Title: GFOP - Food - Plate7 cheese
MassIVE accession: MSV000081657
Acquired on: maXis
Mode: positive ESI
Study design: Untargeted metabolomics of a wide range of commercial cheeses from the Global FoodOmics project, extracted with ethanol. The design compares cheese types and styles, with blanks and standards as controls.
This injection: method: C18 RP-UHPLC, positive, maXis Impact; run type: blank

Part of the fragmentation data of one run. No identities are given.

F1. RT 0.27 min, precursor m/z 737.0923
114.065  6%
116.071  23%
117.076  3%
540.005  3%
622.029  100%
623.033  13%
624.035  3%
644.013  3%

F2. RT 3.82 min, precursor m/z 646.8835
70.066  3%
101.070  3%
115.085  3%
129.102  4%
147.075  18%
148.077  3%
173.127  10%
197.128  2%
201.125  6%
216.093  3%
226.155  12%
227.100  8%
227.156  3%
244.068  3%
244.129  100%
245.131  9%
305.182  2%
325.225  5%
438.307  5%
521.342  2%
634.440  5%
644.014  7%

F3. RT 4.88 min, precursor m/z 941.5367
136.075  57%
181.098  44%
197.130  19%
211.144  21%
231.169  27%
275.103  19%
292.129  100%
293.131  12%
310.214  13%
421.172  75%
422.176  18%
441.308  33%
615.869  13%
617.297  18%
730.377  26%
730.951  20%
731.454  20%
825.955  16%
826.452  21%
882.506  15%
882.991  13%
941.534  86%

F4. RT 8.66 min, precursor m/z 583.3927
558.011  4%
580.365  4%
583.393  100%

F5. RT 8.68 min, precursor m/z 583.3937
583.303  4%
583.393  100%

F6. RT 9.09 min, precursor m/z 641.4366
641.435  100%

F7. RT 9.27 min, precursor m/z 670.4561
184.069  5%
622.036  5%
667.395  8%
670.456  100%

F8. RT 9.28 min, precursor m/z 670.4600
667.398  9%
668.409  4%
670.458  100%

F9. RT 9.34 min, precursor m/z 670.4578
622.021  4%
667.410  6%
668.408  3%
670.459  100%

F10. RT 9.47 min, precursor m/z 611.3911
588.389  5%
611.390  100%

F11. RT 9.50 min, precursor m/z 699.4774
117.090  2%
699.480  100%

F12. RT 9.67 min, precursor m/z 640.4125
617.402  11%
617.897  6%
640.411  100%

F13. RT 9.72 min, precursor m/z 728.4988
447.299  2%
621.417  2%
728.499  100%

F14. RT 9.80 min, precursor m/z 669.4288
646.424  8%
646.933  4%
667.401  8%
669.431  100%

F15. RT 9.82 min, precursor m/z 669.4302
87.045  3%
646.430  11%
646.926  4%
667.410  13%
669.430  100%

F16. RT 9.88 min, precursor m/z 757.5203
117.089  4%
184.075  3%
233.179  3%
563.380  3%
755.464  7%
757.519  100%

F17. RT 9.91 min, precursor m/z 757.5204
117.091  2%
175.132  2%
184.072  4%
755.458  5%
757.519  100%

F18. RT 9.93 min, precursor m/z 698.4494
311.293  4%
675.447  7%
675.946  4%
698.452  100%

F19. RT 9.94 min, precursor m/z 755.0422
389.248  73%
447.293  70%
505.334  63%
621.414  100%

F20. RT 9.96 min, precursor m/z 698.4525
87.044  2%
675.447  7%
675.954  6%
676.452  2%
698.452  100%

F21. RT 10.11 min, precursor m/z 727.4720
475.276  2%
704.478  4%
704.974  6%
727.474  100%

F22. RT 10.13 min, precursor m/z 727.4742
200.127  1%
417.248  2%
475.288  2%
533.332  2%
704.472  3%
704.966  3%
727.474  100%

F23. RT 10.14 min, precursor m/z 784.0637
117.091  27%
175.136  46%
184.076  100%
186.125  33%
389.254  37%
447.284  32%
505.336  34%
563.381  43%

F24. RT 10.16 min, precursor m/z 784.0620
117.092  67%
175.134  89%
389.255  100%
447.301  91%
505.335  73%
621.420  70%

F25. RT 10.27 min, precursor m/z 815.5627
184.074  8%
815.560  100%

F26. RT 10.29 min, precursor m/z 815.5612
184.075  2%
337.105  1%
447.294  2%
505.335  1%
679.465  1%
815.561  100%

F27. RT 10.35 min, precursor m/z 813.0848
117.090  66%
184.075  65%
331.211  37%
447.290  100%
505.339  33%
563.379  61%
621.403  36%
621.431  46%
737.520  34%

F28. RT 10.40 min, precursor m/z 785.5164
184.072  6%
785.518  100%

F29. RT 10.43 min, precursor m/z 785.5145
145.086  1%
184.075  2%
417.246  3%
762.510  2%
763.014  2%
783.541  2%
785.516  100%

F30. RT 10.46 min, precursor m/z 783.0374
200.120  52%
319.211  47%
417.246  45%
475.291  100%
762.518  44%
763.015  62%
763.520  56%
